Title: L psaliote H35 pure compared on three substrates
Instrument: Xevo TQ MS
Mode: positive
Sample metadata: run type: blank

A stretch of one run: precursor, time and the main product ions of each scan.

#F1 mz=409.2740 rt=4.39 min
idx	mz	Relative intensity
1	141.9740	656
2	155.9893	664
3	170.0040	1000
4	184.0275	662
5	198.0337	571
6	226.0713	598
7	240.0785	548
8	244.7900	646
9	245.7922	406
10	265.0219	481
11	283.1641	459
12	294.1316	429
13	310.1549	478
14	329.8139	601
15	338.2685	410
16	368.2285	665
17	369.0956	530
18	393.3240	876

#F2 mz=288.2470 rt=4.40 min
idx	mz	Relative intensity
1	167.8615	140
2	168.8620	175
3	168.9093	135
4	188.9086	168
5	189.8627	141
6	194.0110	155
7	205.9163	152
8	205.9698	145
9	206.9191	127
10	216.9101	154
11	223.9188	167
12	229.0790	119
13	247.0919	1000
14	248.0352	117
15	248.0966	219
16	248.2168	118
17	249.0416	166
18	251.0470	485

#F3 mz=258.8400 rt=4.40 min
idx	mz	Relative intensity
1	132.9982	973
2	134.9808	272
3	168.0288	269
4	171.8494	338
5	171.8615	420
6	173.0813	321
7	175.9947	260
8	176.9279	1000
9	178.9598	562
10	188.9011	348
11	189.8664	734
12	199.0202	261
13	217.9536	446
14	219.0494	445
15	219.0619	803
16	219.9383	258
17	220.0593	489
18	239.8960	342

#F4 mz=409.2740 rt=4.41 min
idx	mz	Relative intensity
1	127.9723	393
2	141.9682	414
3	155.9856	1000
4	170.0022	576
5	184.0224	479
6	198.0419	761
7	226.0697	704
8	240.0766	888
9	254.0900	504
10	268.1107	421
11	283.2007	525
12	284.7941	463
13	311.1596	556
14	327.1408	942
15	327.2060	591
16	328.1645	609
17	368.2350	951
18	391.2935	466

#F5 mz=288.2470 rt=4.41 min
idx	mz	Relative intensity
1	166.0227	43
2	167.8616	67
3	170.8729	45
4	204.9933	49
5	206.9575	45
6	208.8858	63
7	209.0640	91
8	233.9765	50
9	247.0939	1000
10	248.1000	282
11	249.0481	56
12	251.0459	113
13	266.0429	42
14	268.9841	54

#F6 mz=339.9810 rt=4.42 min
idx	mz	Relative intensity
1	149.0230	60
2	170.8654	63
3	188.8725	48
4	213.8654	50
5	254.0614	40
6	257.8332	53
7	258.8614	43
8	301.0742	1000
9	302.0787	179

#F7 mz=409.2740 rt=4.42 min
idx	mz	Relative intensity
1	141.9719	649
2	155.9845	1000
3	170.0029	929
4	198.0312	467
5	212.0480	443
6	240.0725	380
7	240.0842	632
8	254.0963	919
9	273.9633	381
10	308.1513	716
11	310.1626	428
12	326.9969	500
13	327.2151	639
14	328.2140	373
15	330.1624	535
16	368.2264	629
17	369.1938	686
18	370.9854	554

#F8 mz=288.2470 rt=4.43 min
idx	mz	Relative intensity
1	161.9212	55
2	167.8575	76
3	188.9024	46
4	205.9067	41
5	206.9185	59
6	207.9473	48
7	209.0569	73
8	230.8685	52
9	246.0899	62
10	247.0939	1000
11	248.0952	233
12	251.0436	172
13	271.0649	50

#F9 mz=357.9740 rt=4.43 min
idx	mz	Relative intensity
1	209.0595	1000
2	210.0129	43
3	210.0548	45
4	210.0683	67
5	238.0035	67
6	239.0107	51
7	256.8670	45
8	262.9980	73
9	263.8523	49
10	277.9886	58
11	341.0162	42
12	342.0064	42

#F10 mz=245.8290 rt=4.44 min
idx	mz	Relative intensity
1	124.0833	374
2	132.9730	381
3	142.9451	278
4	143.9639	453
5	161.1283	343
6	162.9170	366
7	167.8615	597
8	187.9119	944
9	190.1558	278
10	192.9886	462
11	204.0094	343
12	205.1797	385
13	206.1873	523
14	207.0336	1000
15	209.0314	350
16	209.0557	989
17	218.1090	305
18	221.1194	490

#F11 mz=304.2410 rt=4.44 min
idx	mz	Relative intensity
1	128.8790	91
2	144.8670	171
3	156.8893	336
4	156.8993	79
5	172.8614	1000
6	173.8637	122
7	174.8778	286
8	184.8858	418
9	190.8718	77
10	204.9285	112
11	206.9236	469
12	217.8609	131
13	224.9296	291
14	245.9667	77
15	247.9442	98
16	251.0437	73
17	262.8552	152
18	266.9971	143

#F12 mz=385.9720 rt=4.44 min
idx	mz	Relative intensity
1	106.1352	258
2	155.9880	278
3	171.1426	400
4	180.9631	241
5	195.9687	320
6	209.0502	322
7	209.0615	1000
8	229.1974	264
9	238.0071	235
10	238.8205	241
11	256.7859	286
12	278.0145	230
13	300.9352	278
14	312.1522	224
15	328.2875	462
16	334.1981	261
17	338.7284	286
18	362.1778	275

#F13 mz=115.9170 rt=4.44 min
idx	mz	Relative intensity
1	58.0654	194
2	77.0368	264
3	89.0375	1000
4	90.0382	419

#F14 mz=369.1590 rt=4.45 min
idx	mz	Relative intensity
1	209.0638	63
2	227.7895	77
3	227.9326	66
4	239.9031	244
5	242.7845	103
6	242.7989	93
7	244.7928	1000
8	245.7935	223
9	262.7990	110
10	266.9981	458
11	286.1018	72
12	288.7755	103
13	301.8720	75
14	326.9568	114
15	327.9633	75
16	329.8070	122
17	355.0674	695
18	356.0667	87

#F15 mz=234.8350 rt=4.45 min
idx	mz	Relative intensity
1	138.0636	96
2	195.0868	1000
3	195.1203	49
4	195.9126	41
5	195.9305	156
6	196.0876	99
7	197.9239	47

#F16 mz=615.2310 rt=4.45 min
idx	mz	Relative intensity
1	197.1347	249
2	214.9956	288
3	283.1690	277
4	471.1537	528
5	479.2508	257
6	483.0135	362
7	490.3740	430
8	499.5881	293
9	507.9983	351
10	512.0193	345
11	532.6388	292
12	546.2195	1000
13	547.2129	435
14	574.2181	434
15	575.2097	283
16	575.4149	301
17	577.4238	282
18	584.5362	353

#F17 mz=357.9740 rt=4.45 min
idx	mz	Relative intensity
1	144.9666	262
2	192.0258	315
3	209.0554	569
4	215.8602	246
5	231.9093	240
6	235.1558	265
7	244.1850	599
8	245.1950	394
9	275.0658	604
10	275.0816	254
11	277.0871	1000
12	314.2698	250
13	315.2015	431
14	319.9882	282
15	324.9853	254
16	341.0160	939
17	342.2537	354
18	345.2403	235

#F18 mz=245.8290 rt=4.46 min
idx	mz	Relative intensity
1	98.9632	206
2	125.0940	194
3	146.8909	326
4	149.9062	215
5	166.0021	277
6	167.8594	620
7	175.1139	235
8	182.9133	272
9	190.9464	538
10	192.9673	215
11	192.9815	203
12	201.0454	962
13	207.0327	1000
14	207.1181	271
15	208.0249	291
16	208.0861	556
17	219.2175	254
18	220.0447	238

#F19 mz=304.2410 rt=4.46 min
idx	mz	Relative intensity
1	144.8673	149
2	151.9257	88
3	156.8842	103
4	172.8634	1000
5	173.8668	270
6	174.8773	240
7	178.9723	106
8	184.8850	375
9	190.8769	119
10	204.9422	93
11	206.9224	724
12	207.9230	155
13	217.8596	199
14	222.9966	93
15	223.1519	100
16	247.9483	312
17	265.0951	110
18	267.0017	135

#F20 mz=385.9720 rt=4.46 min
idx	mz	Relative intensity
1	129.0733	365
2	195.0904	370
3	219.8617	422
4	227.8663	370
5	260.8492	365
6	269.3097	1000
7	274.3287	905
8	284.9509	469
9	303.8540	389
10	305.8327	488
11	306.9041	455
12	307.1614	407
13	308.3541	422
14	326.1517	379
15	345.1049	375
16	347.8253	389
17	359.9199	379
18	367.0755	417

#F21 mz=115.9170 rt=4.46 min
idx	mz	Relative intensity
1	105.0682	1000

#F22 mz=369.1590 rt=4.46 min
idx	mz	Relative intensity
1	107.0810	71
2	149.0210	88
3	239.9032	251
4	242.7994	255
5	244.7917	1000
6	245.7966	131
7	252.0888	72
8	262.8113	78
9	266.9986	478
10	288.7787	141
11	326.9616	119
12	327.8239	78
13	328.9548	76
14	329.8075	262
15	330.8000	101
16	332.1332	80
17	332.1663	114
18	355.0702	773

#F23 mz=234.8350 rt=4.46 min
idx	mz	Relative intensity
1	109.9838	49
2	113.9397	105
3	138.0624	62
4	154.9615	58
5	195.0894	1000
6	195.9097	41
7	195.9308	257
8	196.0903	86

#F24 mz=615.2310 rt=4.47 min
idx	mz	Relative intensity
1	223.0597	634
2	274.8485	752
3	309.0610	552
4	314.6803	945
5	336.2947	586
6	357.0641	990
7	369.0314	552
8	396.1616	628
9	407.0628	669
10	438.8549	566
11	459.0236	717
12	481.6754	1000
13	493.1274	697
14	505.2781	722
15	530.1964	607
16	574.2148	863
17	577.2450	579
18	591.6405	586

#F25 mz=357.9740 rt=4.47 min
idx	mz	Relative intensity
1	157.9041	406
2	209.0683	406
3	230.8929	1000
4	232.8882	424
5	258.8663	513
6	266.9969	719
7	272.3024	389
8	275.0695	754
9	275.9311	416
10	277.9975	432
11	278.2595	394
12	279.0982	359
13	314.2715	762
14	316.1034	394
15	316.9338	436
16	319.1362	355
17	326.9631	607
18	341.0210	830

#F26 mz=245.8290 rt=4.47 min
idx	mz	Relative intensity
1	108.0549	260
2	124.0853	289
3	156.9269	303
4	159.9774	249
5	167.0064	459
6	172.1227	289
7	177.1043	256
8	190.9346	296
9	204.0509	338
10	206.0037	285
11	206.9131	338
12	207.0303	1000
13	207.1127	274
14	208.0597	292
15	208.8872	718
16	221.1330	253
17	231.0813	265
18	231.0919	307

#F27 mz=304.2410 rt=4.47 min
idx	mz	Relative intensity
1	128.8712	211
2	151.9225	163
3	154.0074	136
4	156.8878	285
5	162.8772	135
6	172.8627	1000
7	173.8694	308
8	174.8752	129
9	184.8870	756
10	190.8686	228
11	206.9211	425
12	213.0605	133
13	217.8593	162
14	218.8677	152
15	224.9354	194
16	251.0510	212
17	262.8557	111
18	266.9932	168

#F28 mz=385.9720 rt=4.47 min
idx	mz	Relative intensity
1	173.0777	757
2	219.9897	1000
3	234.9369	527
4	246.8871	424
5	265.0949	476
6	274.8064	694
7	277.8415	688
8	277.9875	430
9	303.7981	424
10	306.9962	470
11	307.1622	797
12	319.9982	694
13	326.9588	544
14	327.1529	473
15	345.0614	504
16	346.1218	497
17	348.0647	427
18	368.2798	418

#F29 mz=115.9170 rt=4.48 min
idx	mz	Relative intensity
1	90.0379	1000

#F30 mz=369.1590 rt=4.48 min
idx	mz	Relative intensity
1	227.8395	60
2	239.9103	174
3	242.7934	131
4	244.7934	1000
5	245.7878	181
6	246.7813	62
7	262.8028	154
8	266.9984	488
9	286.1003	63
10	288.7851	141
11	289.0871	70
12	326.9666	116
13	327.8184	61
14	329.8077	250
15	331.1721	63
16	341.0760	62
17	355.0723	379
18	356.0740	136
